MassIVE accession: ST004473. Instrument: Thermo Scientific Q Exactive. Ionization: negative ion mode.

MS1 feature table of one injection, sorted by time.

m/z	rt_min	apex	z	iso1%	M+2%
479.411	2.25	5.0e5	-	-	-
281.104	2.25	4.1e5	-	-	-
424.352	2.25	4.0e5	-	-	-
659.505	2.25	4.0e5	-	-	-
360.300	2.25	4.0e5	-	-	-
495.406	2.25	3.9e5	-	-	-
356.254	2.25	3.7e5	-	-	-
215.093	2.25	3.2e5	-	-	-
658.493	2.25	3.2e5	-	-	-
497.312	2.25	3.0e5	-	-	-
797.535	2.25	2.7e5	-	-	-
295.192	2.25	2.7e5	-	-	-
401.291	2.25	2.5e5	-	-	-
429.322	2.25	2.5e5	-	-	-
427.235	2.25	2.5e5	-	-	-
471.296	2.25	2.4e5	-	-	-
497.386	2.25	2.3e5	-	-	-
383.208	2.25	2.3e5	-	-	-
747.518	2.25	2.2e5	-	-	-
469.244	2.25	2.1e5	-	-	-
654.303	2.25	2.1e5	-	-	-
223.098	2.25	6.8e5	-	-	-
299.223	2.25	6.4e5	-	-	-
493.390	2.25	6.4e5	-	-	-
772.519	2.25	5.5e5	-	-	-
745.502	2.25	5.4e5	-	-	-
469.342	2.25	4.5e5	-	-	-
421.333	2.25	4.4e5	-	-	-
241.145	2.25	4.3e5	-	-	-
427.161	2.25	4.2e5	-	-	-
354.302	2.25	4.1e5	-	-	-
429.213	2.25	3.6e5	-	-	-
479.374	2.25	3.2e5	-	-	-
495.370	2.25	3.1e5	-	-	-
537.380	2.25	3.0e5	-	-	-
443.229	2.25	2.7e5	-	-	-
225.077	2.25	2.6e5	-	-	-
511.364	2.25	2.6e5	-	-	-
567.463	2.25	2.6e5	-	-	-
401.182	2.25	2.5e5	-	-	-
509.421	2.26	1.0e6	1	37	-
785.498	2.26	4.7e5	-	-	-
425.255	2.26	3.4e5	-	-	-
397.187	2.26	3.2e5	-	-	-
427.270	2.26	3.1e5	-	-	-
357.302	2.26	3.0e5	-	-	-
479.338	2.26	3.0e5	-	-	-
171.012	2.26	2.9e5	-	-	-
359.172	2.26	2.8e5	-	-	-
201.113	2.26	2.5e5	-	-	-
283.452	2.26	1.7e6	-	-	-
399.221	2.26	1.2e6	-	-	-
615.537	2.26	6.2e5	-	-	-
407.317	2.26	5.8e5	-	-	-
511.401	2.26	5.8e5	-	-	-
657.487	2.26	5.2e5	-	-	-
635.505	2.26	5.0e5	-	-	-
626.272	2.26	4.8e5	-	-	-
323.296	2.26	4.6e5	-	-	-
469.318	2.26	3.0e5	-	-	-
229.181	2.27	1.3e6	-	-	-
169.087	2.27	1.3e6	-	-	-
423.349	2.27	1.1e6	-	-	-
468.378	2.27	7.4e5	-	-	-
455.375	2.27	6.9e5	-	-	-
281.396	2.27	6.8e5	-	-	-
315.233	2.27	6.4e5	-	-	-
363.210	2.27	6.1e5	-	-	-
345.292	2.27	4.6e5	-	-	-
146.909	2.27	4.5e5	-	-	-
385.236	2.27	4.2e5	-	-	-
281.067	2.27	7.5e5	-	-	-
581.552	2.27	7.2e5	-	-	-
243.051	2.27	6.8e5	-	-	-
481.391	2.27	6.7e5	-	-	-
465.359	2.27	6.1e5	-	-	-
323.114	2.27	5.5e5	-	-	-
73.250	2.27	5.0e5	-	-	-
208.976	2.27	4.8e5	-	-	-
481.426	2.27	4.7e5	-	-	-
342.248	2.27	4.3e5	-	-	-
339.145	2.27	4.3e5	-	-	-
595.567	2.27	4.0e5	-	-	-
507.368	2.27	2.8e5	-	-	-
613.521	2.28	1.4e6	1	55	-
380.256	2.28	1.2e6	-	-	-
469.390	2.28	8.2e5	-	-	-
322.184	2.28	7.9e5	-	-	-
261.076	2.28	4.8e5	-	-	-
320.169	2.28	4.0e5	-	-	-
605.458	2.28	2.8e5	-	-	-
465.323	2.28	2.7e5	-	-	-
345.282	2.28	1.4e6	-	-	-
609.489	2.28	1.1e6	1	45	-
282.897	2.28	8.8e5	-	-	-
367.322	2.28	7.9e5	-	-	-
421.227	2.28	7.6e5	-	-	-
126.905	2.28	7.3e5	-	-	-
383.190	2.28	7.0e5	-	-	-
801.492	2.28	5.8e5	-	-	-
335.152	2.28	4.8e5	-	-	-
553.375	2.28	4.3e5	-	-	-
70.943	2.28	2.5e5	-	-	-
319.242	2.29	1.3e6	-	-	-
593.552	2.29	9.7e5	-	-	-
357.119	2.29	9.5e5	-	-	-
591.536	2.29	8.1e5	-	-	-
396.320	2.29	6.2e5	-	-	-
248.582	2.29	2.0e5	-	-	-
194.906	2.29	1.5e6	-	-	-
279.087	2.29	1.5e6	-	-	-
286.604	2.29	1.1e6	-	-	-
451.343	2.29	1.1e6	-	-	-
283.630	2.29	9.8e5	-	-	-
273.062	2.29	9.0e5	-	-	-
168.067	2.29	7.6e5	-	-	-
293.249	2.29	6.7e5	-	-	-
369.119	2.29	6.1e5	-	-	-
295.082	2.29	5.0e5	-	-	-
304.408	2.29	4.9e5	-	-	-
375.312	2.29	4.8e5	-	-	-
523.400	2.29	4.8e5	-	-	-
353.161	2.29	4.8e5	-	-	-
231.051	2.30	9.8e5	-	-	-
379.286	2.30	7.8e5	-	-	-
337.275	2.30	6.9e5	-	-	-
383.135	2.30	6.4e5	-	-	-
96.960	2.30	6.3e5	-	-	-
358.233	2.30	5.6e5	-	-	-
297.063	2.30	5.3e5	-	-	-
294.620	2.30	5.1e5	-	-	-
150.056	2.30	4.9e5	-	-	-
480.279	2.30	4.2e5	-	-	-
115.921	2.30	2.9e5	-	-	-
124.991	2.30	2.7e5	-	-	-
203.002	2.30	2.3e5	-	-	-
583.474	2.30	1.6e6	1	44	-
253.108	2.30	1.4e6	-	-	-
446.328	2.30	8.6e5	-	-	-
303.032	2.30	8.6e5	-	-	-
185.082	2.30	6.9e5	-	-	-
525.416	2.30	5.8e5	-	-	-
590.523	2.30	5.6e5	-	-	-
425.183	2.30	5.1e5	-	-	-
523.364	2.30	2.9e5	-	-	-
509.312	2.30	2.8e5	-	-	-
327.110	2.31	1.6e6	-	-	-
365.269	2.31	1.6e6	-	-	-
257.067	2.31	1.4e6	-	-	-
411.312	2.31	1.2e6	-	-	-
553.521	2.31	1.1e6	-	-	-
282.899	2.31	8.4e5	-	-	-
915.599	2.31	5.9e5	-	-	-
439.343	2.31	1.4e6	-	-	-
377.237	2.31	1.0e6	-	-	-
469.354	2.31	9.3e5	-	-	-
182.046	2.31	3.1e5	-	-	-
286.210	2.32	1.5e6	-	-	-
403.197	2.32	1.5e6	-	-	-
427.344	2.32	1.5e6	-	-	-
423.312	2.32	1.2e6	-	-	-
413.328	2.32	1.2e6	-	-	-
439.380	2.32	9.7e5	-	-	-
497.349	2.32	8.5e5	-	-	-
525.489	2.32	7.6e5	-	-	-
515.305	2.32	7.4e5	-	-	-
325.094	2.32	7.3e5	-	-	-
282.154	2.32	6.6e5	-	-	-
345.119	2.32	6.3e5	-	-	-
235.171	2.32	6.2e5	-	-	-
355.103	2.32	6.2e5	-	-	-
437.328	2.32	6.1e5	-	-	-
401.146	2.32	5.3e5	-	-	-
525.343	2.32	2.6e5	-	-	-
254.221	2.32	1.6e6	-	-	-
467.338	2.32	1.1e6	1	22	-
375.221	2.32	1.0e6	-	-	-
275.046	2.32	9.1e5	-	-	-
453.359	2.32	8.4e5	-	-	-
348.203	2.32	7.3e5	-	-	-
199.025	2.32	7.3e5	-	-	-
345.292	2.32	6.8e5	-	-	-
331.104	2.32	6.3e5	-	-	-
249.150	2.32	5.9e5	-	-	-
309.097	2.32	5.6e5	-	-	-
395.244	2.33	1.2e6	-	-	-
509.385	2.33	7.1e5	-	-	-
281.429	2.33	6.0e5	-	-	-
201.077	2.33	5.6e5	-	-	-
453.323	2.33	5.3e5	-	-	-
239.202	2.33	5.0e5	-	-	-
371.135	2.33	5.0e5	-	-	-
457.317	2.33	4.5e5	-	-	-
121.031	2.33	3.8e5	-	-	-
536.476	2.33	1.2e6	-	-	-
254.623	2.33	1.2e6	-	-	-
481.353	2.33	8.8e5	-	-	-
323.114	2.33	7.2e5	-	-	-
287.078	2.33	6.3e5	-	-	-
287.222	2.33	6.1e5	-	-	-
355.322	2.33	5.9e5	-	-	-
467.302	2.33	5.0e5	-	-	-
439.307	2.34	1.1e6	-	-	-
277.182	2.34	7.9e5	-	-	-
525.380	2.34	6.9e5	-	-	-
465.322	2.34	6.4e5	-	-	-
481.317	2.34	6.0e5	-	-	-
242.076	2.34	5.5e5	-	-	-
495.333	2.34	5.5e5	-	-	-
425.291	2.34	1.6e6	-	-	-
309.170	2.34	1.5e6	-	-	-
317.160	2.34	1.3e6	-	-	-
337.239	2.34	1.2e6	-	-	-
919.563	2.34	1.2e6	-	-	-
341.306	2.34	1.1e6	-	-	-
201.150	2.34	1.0e6	-	-	-
453.395	2.34	9.2e5	-	-	-
384.312	2.34	7.0e5	-	-	-
581.515	2.34	5.4e5	-	-	-
223.171	2.35	1.0e6	-	-	-
328.163	2.35	9.5e5	-	-	-
259.155	2.35	7.9e5	-	-	-
301.239	2.35	7.7e5	-	-	-
279.080	2.35	5.8e5	-	-	-
289.093	2.35	5.5e5	-	-	-
281.094	2.35	5.3e5	-	-	-
273.207	2.35	5.3e5	-	-	-
367.140	2.35	5.1e5	-	-	-
251.202	2.35	5.1e5	-	-	-
146.908	2.35	4.9e5	-	-	-
511.364	2.35	4.5e5	-	-	-
207.139	2.35	4.2e5	-	-	-
280.138	2.35	3.5e5	-	-	-
397.332	2.36	1.3e6	-	-	-
441.359	2.36	1.1e6	-	-	-
293.139	2.36	8.0e5	-	-	-
891.530	2.36	7.6e5	1	63	-
423.276	2.36	7.0e5	-	-	-
284.111	2.36	5.7e5	-	-	-
183.066	2.36	5.6e5	-	-	-
499.328	2.36	5.1e5	-	-	-
133.992	2.36	3.9e5	-	-	-
227.056	2.36	1.6e6	-	-	-
381.265	2.36	1.3e6	1	30	-
483.370	2.36	8.0e5	-	-	-
437.291	2.36	6.3e5	-	-	-
317.212	2.36	6.1e5	-	-	-
284.085	2.36	5.8e5	-	-	-
307.119	2.36	5.0e5	-	-	-
265.108	2.36	4.7e5	-	-	-
459.224	2.36	3.9e5	-	-	-
453.250	2.36	3.3e5	-	-	-
429.177	2.36	3.3e5	-	-	-
395.281	2.37	8.7e5	-	-	-
225.186	2.37	4.9e5	-	-	-
426.294	2.37	4.4e5	-	-	-
130.087	2.37	3.9e5	-	-	-
351.182	2.37	3.3e5	-	-	-
358.232	2.37	3.2e5	-	-	-
341.170	2.37	9.3e5	-	-	-
195.139	2.37	9.0e5	-	-	-
409.260	2.37	4.6e5	-	-	-
193.123	2.37	4.5e5	-	-	-
245.139	2.38	7.6e5	-	-	-
155.035	2.38	4.9e5	-	-	-
244.138	2.38	1.3e6	-	-	-
253.124	2.38	1.2e6	-	-	-
313.275	2.38	1.1e6	-	-	-
242.123	2.38	1.0e6	-	-	-
283.452	2.38	6.5e5	-	-	-
327.291	2.38	3.9e5	-	-	-
197.046	2.38	3.7e5	-	-	-
295.228	2.39	1.7e6	-	-	-
369.119	2.39	3.3e5	-	-	-
201.041	2.39	3.2e5	-	-	-
221.082	2.39	1.1e6	-	-	-
179.012	2.39	6.6e5	-	-	-
283.412	2.40	1.3e6	-	-	-
255.360	2.40	1.0e6	-	-	-
293.212	2.40	4.7e5	-	-	-
521.385	2.40	4.5e5	-	-	-
461.364	2.40	3.9e5	-	-	-
309.207	2.41	5.2e5	-	-	-
327.155	2.41	5.8e5	-	-	-
356.289	2.41	3.1e5	-	-	-
296.232	2.41	3.1e5	-	-	-
319.228	2.42	1.1e6	-	-	-
425.364	2.42	6.2e5	-	-	-
127.077	2.42	4.0e5	-	-	-
359.223	2.42	3.6e5	-	-	-
197.155	2.42	5.7e5	-	-	-
412.352	2.42	5.0e5	-	-	-
244.101	2.42	4.1e5	-	-	-
511.400	2.42	3.6e5	-	-	-
233.155	2.43	1.4e6	-	-	-
149.010	2.43	1.1e6	-	-	-
312.227	2.43	9.9e5	-	-	-
166.040	2.43	9.6e5	-	-	-
225.062	2.43	6.2e5	-	-	-
352.125	2.43	4.0e5	-	-	-
115.921	2.43	3.8e5	-	-	-
287.078	2.43	3.5e5	-	-	-
167.038	2.43	6.8e5	-	-	-
250.145	2.43	3.0e5	-	-	-
151.077	2.44	3.8e5	-	-	-
257.176	2.44	1.6e6	-	-	-
923.506	2.44	8.0e5	1	59	-
265.181	2.44	6.9e5	-	-	-
267.197	2.44	6.9e5	-	-	-
213.041	2.44	6.6e5	-	-	-
337.202	2.44	3.6e5	-	-	-
439.235	2.44	3.3e5	-	-	-
399.312	2.45	1.6e6	1	27	-
295.192	2.45	1.2e6	1	24	-
258.143	2.45	6.2e5	-	-	-
411.203	2.45	5.2e5	-	-	-
166.044	2.45	4.7e5	-	-	-
303.182	2.45	4.1e5	-	-	-
157.087	2.45	2.7e5	-	-	-
263.130	2.45	3.1e5	-	-	-
396.348	2.45	2.8e5	-	-	-
330.165	2.46	3.5e5	-	-	-
91.022	2.46	1.1e6	-	-	-
87.045	2.46	4.1e5	-	-	-
339.218	2.47	1.5e6	-	-	-
285.244	2.47	8.5e5	-	-	-
497.385	2.47	7.9e5	-	-	-
208.062	2.47	5.9e5	-	-	-
225.077	2.47	4.8e5	-	-	-
365.197	2.47	4.4e5	-	-	-
142.917	2.47	4.2e5	-	-	-
384.248	2.47	4.1e5	-	-	-
219.176	2.47	3.7e5	-	-	-
253.181	2.47	1.5e6	-	-	-
397.260	2.47	1.4e6	-	-	-
231.124	2.47	1.3e6	-	-	-
315.075	2.47	1.3e6	-	-	-
613.506	2.47	1.1e6	1	44	-
323.187	2.47	8.6e5	-	-	-
343.170	2.47	7.4e5	-	-	-
217.072	2.47	7.2e5	-	-	-
260.122	2.47	6.8e5	-	-	-
297.048	2.47	6.8e5	-	-	-
101.024	2.47	5.6e5	-	-	-
499.365	2.47	4.7e5	-	-	-
140.919	2.47	4.7e5	-	-	-
215.129	2.47	4.6e5	-	-	-
441.323	2.48	1.2e6	-	-	-
203.056	2.48	6.5e5	-	-	-
194.906	2.48	7.6e5	-	-	-
511.364	2.48	6.0e5	-	-	-
169.123	2.48	4.9e5	-	-	-
427.271	2.49	1.6e6	-	-	-
209.155	2.49	1.6e6	-	-	-
483.259	2.49	6.3e5	-	-	-
133.992	2.49	6.0e5	-	-	-
443.338	2.49	4.9e5	-	-	-
282.179	2.49	4.8e5	-	-	-
417.654	2.49	1.3e6	-	-	-
221.155	2.49	8.2e5	-	-	-
539.395	2.49	6.9e5	-	-	-
541.374	2.49	6.1e5	-	-	-
215.056	2.50	1.6e6	-	-	-
479.374	2.50	1.2e6	-	-	-
179.038	2.50	1.1e6	-	-	-
585.474	2.50	8.8e5	-	-	-
471.333	2.50	8.6e5	-	-	-
201.113	2.50	5.9e5	-	-	-
411.240	2.50	1.1e6	-	-	-
483.333	2.50	1.0e6	-	-	-
457.227	2.50	8.1e5	-	-	-
515.432	2.50	7.8e5	-	-	-
527.359	2.50	7.6e5	-	-	-
461.291	2.50	7.4e5	-	-	-
439.271	2.50	7.3e5	-	-	-
467.244	2.50	7.2e5	-	-	-
583.422	2.50	6.9e5	-	-	-
335.223	2.50	6.8e5	-	-	-
456.341	2.50	6.6e5	-	-	-
427.306	2.51	1.4e6	-	-	-
477.235	2.51	1.3e6	-	-	-
499.328	2.51	9.5e5	-	-	-
370.305	2.51	9.5e5	-	-	-
510.253	2.51	9.3e5	-	-	-
513.307	2.51	8.2e5	-	-	-
239.166	2.51	6.3e5	-	-	-
389.594	2.51	1.6e6	-	-	-
487.401	2.51	1.5e6	-	-	-
225.150	2.51	8.9e5	-	-	-
336.160	2.51	7.1e5	-	-	-
191.072	2.51	5.3e5	-	-	-
375.250	2.52	1.5e6	-	-	-
483.296	2.52	1.0e6	-	-	-
297.153	2.52	9.5e5	-	-	-
395.208	2.52	8.2e5	-	-	-
155.108	2.52	6.8e5	-	-	-
541.338	2.52	6.6e5	-	-	-
202.091	2.52	1.7e6	-	-	-
325.185	2.52	1.3e6	-	-	-
418.598	2.52	1.2e6	-	-	-
